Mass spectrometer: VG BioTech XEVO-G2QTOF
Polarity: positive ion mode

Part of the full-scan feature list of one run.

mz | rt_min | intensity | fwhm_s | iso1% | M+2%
202.175 | 1.98 | 4.2e2 | 1 | - | -
186.956 | 1.98 | 4.2e2 | 2 | - | -
325.151 | 1.98 | 4.8e2 | 1 | - | -
146.058 | 1.98 | 3.4e2 | 2 | - | -
151.038 | 1.99 | 3.6e2 | 1 | - | -
128.950 | 2.00 | 6.8e2 | 2 | - | -
141.958 | 2.01 | 5.8e2 | 5 | - | -
123.044 | 2.02 | 4.7e2 | 3 | - | -
163.086 | 2.03 | 6.8e2 | 3 | - | -
166.086 | 2.04 | 4.0e2 | 2 | - | -
476.122 | 2.05 | 7.0e2 | 4 | 31 | 14
229.109 | 2.05 | 4.9e2 | 3 | - | -
153.041 | 2.05 | 4.5e2 | 2 | - | -
233.983 | 2.05 | 5.4e2 | 2 | - | -
319.049 | 2.05 | 3.9e2 | 1 | - | -
476.130 | 2.06 | 5.4e2 | 1 | - | -
318.037 | 2.06 | 6.0e2 | 2 | - | -
145.049 | 2.06 | 5.6e2 | 4 | - | -
127.039 | 2.06 | 4.0e2 | 3 | - | -
319.046 | 2.06 | 4.1e2 | 1 | - | -
310.188 | 2.07 | 3.5e2 | 2 | - | -
605.242 | 2.08 | 4.7e2 | 3 | 16 | -
168.099 | 2.09 | 4.6e2 | 1 | - | -
186.956 | 2.09 | 3.5e2 | 3 | - | -
352.237 | 2.11 | 3.8e2 | 2 | - | -
355.107 | 2.12 | 8.2e2 | 2 | 29 | -
209.049 | 2.12 | 4.2e2 | 2 | - | -
181.065 | 2.12 | 6.6e2 | 2 | - | -
286.141 | 2.12 | 9.5e2 | 3 | - | -
411.066 | 2.13 | 5.6e2 | 1 | - | -
605.235 | 2.13 | 3.5e2 | 1 | - | -
202.950 | 2.13 | 3.5e2 | 3 | - | -
181.064 | 2.14 | 8.2e2 | 1 | - | -
150.074 | 2.14 | 4.1e2 | 1 | - | -
382.185 | 2.14 | 4.8e2 | 1 | - | -
460.214 | 2.14 | 3.4e2 | 3 | 23 | -
88.112 | 2.14 | 5.7e2 | 3 | - | -
371.244 | 2.15 | 3.6e2 | 1 | - | -
127.070 | 2.15 | 9.7e2 | 3 | - | -
356.104 | 2.15 | 6.4e2 | 2 | - | -
345.142 | 2.15 | 4.1e2 | 1 | - | -
141.960 | 2.15 | 3.9e2 | 2 | - | -
190.109 | 2.15 | 4.2e2 | 2 | - | -
605.247 | 2.15 | 3.7e2 | 3 | 40 | -
353.086 | 2.15 | 4.8e2 | 1 | - | -
150.072 | 2.15 | 4.5e2 | 0 | 24 | -
193.072 | 2.15 | 6.3e2 | 1 | - | -
605.237 | 2.15 | 3.9e2 | 1 | - | -
345.147 | 2.16 | 3.5e2 | 2 | 22 | -
426.024 | 2.16 | 6.3e2 | 2 | - | -
467.052 | 2.16 | 7.8e2 | 2 | - | -
371.099 | 2.17 | 4.2e2 | 1 | - | -
186.954 | 2.17 | 3.8e2 | 2 | - | -
409.054 | 2.17 | 3.5e2 | 3 | - | -
121.085 | 2.17 | 5.4e2 | 1 | - | -
353.085 | 2.18 | 5.8e2 | 2 | - | -
193.070 | 2.18 | 1.0e3 | 2 | - | -
197.045 | 2.18 | 3.6e2 | 1 | - | -
356.101 | 2.18 | 4.4e2 | 1 | - | -
300.166 | 2.19 | 3.7e2 | 2 | - | -
110.019 | 2.19 | 3.4e2 | 1 | - | -
411.079 | 2.19 | 4.1e2 | 2 | - | -
370.242 | 2.19 | 6.0e2 | 1 | - | -
139.039 | 2.19 | 5.2e2 | 2 | - | -
121.086 | 2.19 | 4.6e2 | 1 | - | -
356.113 | 2.19 | 4.0e2 | 1 | - | -
411.068 | 2.20 | 5.0e2 | 1 | - | -
426.021 | 2.20 | 3.8e2 | 1 | - | -
353.090 | 2.20 | 4.7e2 | 1 | - | -
193.063 | 2.21 | 4.4e2 | 1 | - | -
247.128 | 2.21 | 4.3e2 | 1 | - | -
373.120 | 2.22 | 4.1e2 | 1 | - | -
141.958 | 2.23 | 6.1e2 | 1 | - | -
427.205 | 2.23 | 4.8e2 | 1 | - | -
252.141 | 2.23 | 4.0e2 | 1 | - | -
193.071 | 2.24 | 8.8e2 | 5 | - | -
373.112 | 2.24 | 3.5e2 | 2 | - | -
130.964 | 2.25 | 5.3e2 | 1 | - | -
209.095 | 2.25 | 4.5e2 | 1 | - | -
138.089 | 2.25 | 3.6e2 | 1 | - | -
186.960 | 2.25 | 3.5e2 | 1 | - | -
192.064 | 2.26 | 6.0e2 | 4 | - | -
149.062 | 2.26 | 3.8e2 | 1 | - | -
209.090 | 2.26 | 5.8e2 | 2 | - | -
538.197 | 2.27 | 4.4e2 | 2 | 30 | -
192.068 | 2.27 | 6.1e2 | 1 | - | -
163.039 | 2.27 | 5.2e2 | 1 | - | -
121.065 | 2.28 | 6.2e2 | 3 | - | -
103.054 | 2.28 | 3.8e2 | 2 | - | -
202.951 | 2.28 | 3.5e2 | 2 | - | -
209.094 | 2.28 | 7.1e2 | 1 | - | -
361.132 | 2.28 | 4.4e2 | 1 | - | -
131.049 | 2.28 | 9.9e2 | 3 | - | -
149.059 | 2.28 | 7.9e2 | 3 | - | -
158.082 | 2.28 | 4.0e2 | 1 | - | -
538.188 | 2.28 | 3.9e2 | 1 | - | -
138.091 | 2.28 | 5.4e2 | 2 | - | -
158.071 | 2.29 | 9.0e2 | 2 | 19 | -
361.137 | 2.30 | 5.1e2 | 2 | - | -
138.089 | 2.30 | 3.8e2 | 1 | - | -
110.019 | 2.31 | 4.1e2 | 3 | - | -
158.068 | 2.31 | 4.8e2 | 1 | - | -
237.085 | 2.32 | 4.6e2 | 3 | - | -
128.950 | 2.33 | 6.9e2 | 10 | - | -
130.966 | 2.34 | 8.6e2 | 12 | - | -
365.195 | 2.34 | 5.2e2 | 1 | - | -
110.022 | 2.35 | 4.5e2 | 1 | - | -
221.093 | 2.35 | 5.9e2 | 3 | - | -
169.980 | 2.36 | 3.8e2 | 1 | - | -
227.104 | 2.37 | 3.6e2 | 3 | - | -
483.194 | 2.37 | 5.7e2 | 2 | - | -
141.958 | 2.37 | 4.6e2 | 4 | - | -
171.992 | 2.38 | 4.0e2 | 2 | - | -
221.088 | 2.39 | 6.5e2 | 1 | - | -
186.956 | 2.39 | 4.5e2 | 6 | - | -
169.049 | 2.39 | 3.7e2 | 2 | - | -
355.103 | 2.39 | 6.4e2 | 2 | - | -
166.089 | 2.40 | 3.6e2 | 2 | - | -
373.108 | 2.40 | 7.7e2 | 2 | - | -
153.056 | 2.40 | 4.1e2 | 2 | - | -
221.125 | 2.41 | 4.9e2 | 1 | - | -
157.047 | 2.41 | 3.6e2 | 1 | - | -
371.099 | 2.41 | 5.0e2 | 1 | - | -
202.107 | 2.41 | 4.2e2 | 1 | - | -
139.039 | 2.41 | 3.5e2 | 2 | - | -
221.091 | 2.42 | 7.0e2 | 2 | - | -
331.080 | 2.42 | 3.7e2 | 3 | - | -
355.110 | 2.42 | 3.5e2 | 1 | - | -
221.087 | 2.42 | 3.7e2 | 1 | - | -
153.053 | 2.42 | 3.7e2 | 2 | - | -
202.111 | 2.42 | 3.5e2 | 1 | - | -
221.122 | 2.43 | 3.7e2 | 2 | - | -
202.951 | 2.43 | 3.6e2 | 1 | - | -
157.049 | 2.44 | 5.3e2 | 3 | - | -
371.099 | 2.44 | 6.3e2 | 2 | - | -
112.076 | 2.44 | 5.0e2 | 3 | - | -
373.110 | 2.45 | 7.3e2 | 1 | - | -
171.991 | 2.45 | 4.2e2 | 1 | - | -
203.143 | 2.45 | 6.1e2 | 1 | - | -
175.060 | 2.45 | 5.1e2 | 1 | - | -
141.958 | 2.45 | 4.3e2 | 1 | - | -
203.138 | 2.45 | 8.3e2 | 2 | - | -
203.134 | 2.46 | 5.8e2 | 2 | - | -
186.956 | 2.46 | 4.3e2 | 3 | - | -
181.048 | 2.46 | 3.8e2 | 2 | - | -
193.072 | 2.46 | 6.2e2 | 6 | - | -
517.160 | 2.46 | 4.5e2 | 1 | - | -
605.231 | 2.47 | 3.6e2 | 1 | - | -
371.103 | 2.48 | 3.8e2 | 1 | - | -
355.096 | 2.48 | 5.1e2 | 2 | - | -
283.162 | 2.48 | 4.6e2 | 1 | - | -
158.076 | 2.49 | 5.6e2 | 1 | - | -
158.083 | 2.49 | 9.1e2 | 1 | - | -
141.959 | 2.49 | 4.9e2 | 4 | - | -
110.020 | 2.49 | 4.4e2 | 2 | - | -
128.948 | 2.50 | 3.8e2 | 1 | - | -
169.978 | 2.50 | 3.7e2 | 1 | - | -
141.957 | 2.52 | 4.0e2 | 2 | - | -
186.956 | 2.53 | 5.1e2 | 4 | - | -
202.950 | 2.53 | 4.5e2 | 1 | - | -
171.996 | 2.53 | 3.5e2 | 1 | - | -
207.049 | 2.53 | 4.1e2 | 3 | - | -
169.977 | 2.54 | 4.1e2 | 3 | - | -
137.059 | 2.55 | 4.9e2 | 2 | - | -
135.103 | 2.55 | 4.6e2 | 1 | - | -
213.077 | 2.55 | 5.6e2 | 1 | - | -
335.104 | 2.55 | 6.0e2 | 1 | - | -
186.952 | 2.55 | 3.5e2 | 1 | - | -
195.065 | 2.56 | 8.6e2 | 3 | - | -
319.134 | 2.57 | 3.4e2 | 1 | - | -
281.101 | 2.57 | 4.2e2 | 1 | - | -
111.019 | 2.58 | 4.1e2 | 4 | - | -
139.039 | 2.58 | 7.6e2 | 3 | - | -
128.950 | 2.58 | 5.6e2 | 3 | - | -
314.178 | 2.58 | 4.1e2 | 2 | - | -
168.063 | 2.59 | 5.9e2 | 3 | - | -
141.959 | 2.60 | 4.3e2 | 4 | - | -
168.068 | 2.60 | 5.4e2 | 3 | - | -
110.019 | 2.60 | 4.7e2 | 5 | - | -
169.974 | 2.60 | 4.4e2 | 3 | - | -
171.993 | 2.60 | 3.8e2 | 3 | - | -
128.952 | 2.61 | 4.2e2 | 3 | - | -
341.069 | 2.63 | 3.6e2 | 1 | - | -
474.101 | 2.64 | 3.6e2 | 1 | - | -
193.070 | 2.64 | 4.6e2 | 1 | - | -
519.146 | 2.64 | 4.2e2 | 3 | 24 | -
206.046 | 2.64 | 3.6e2 | 1 | - | -
804.124 | 2.64 | 4.9e2 | 2 | 30 | -
735.144 | 2.64 | 4.1e2 | 1 | - | -
499.138 | 2.65 | 3.8e2 | 1 | - | -
705.150 | 2.65 | 7.9e2 | 1 | - | -
243.144 | 2.65 | 6.0e2 | 1 | - | -
1417.381 | 2.65 | 6.7e2 | 1 | - | -
747.168 | 2.65 | 4.1e2 | 1 | - | -
735.160 | 2.66 | 3.7e2 | 3 | - | -
803.119 | 2.66 | 6.7e2 | 1 | - | -
723.172 | 2.66 | 4.1e2 | 1 | - | -
735.648 | 2.66 | 8.3e2 | 2 | - | -
1089.742 | 2.66 | 4.1e2 | 1 | 116 | -
1418.356 | 2.66 | 3.5e2 | 1 | 37 | -
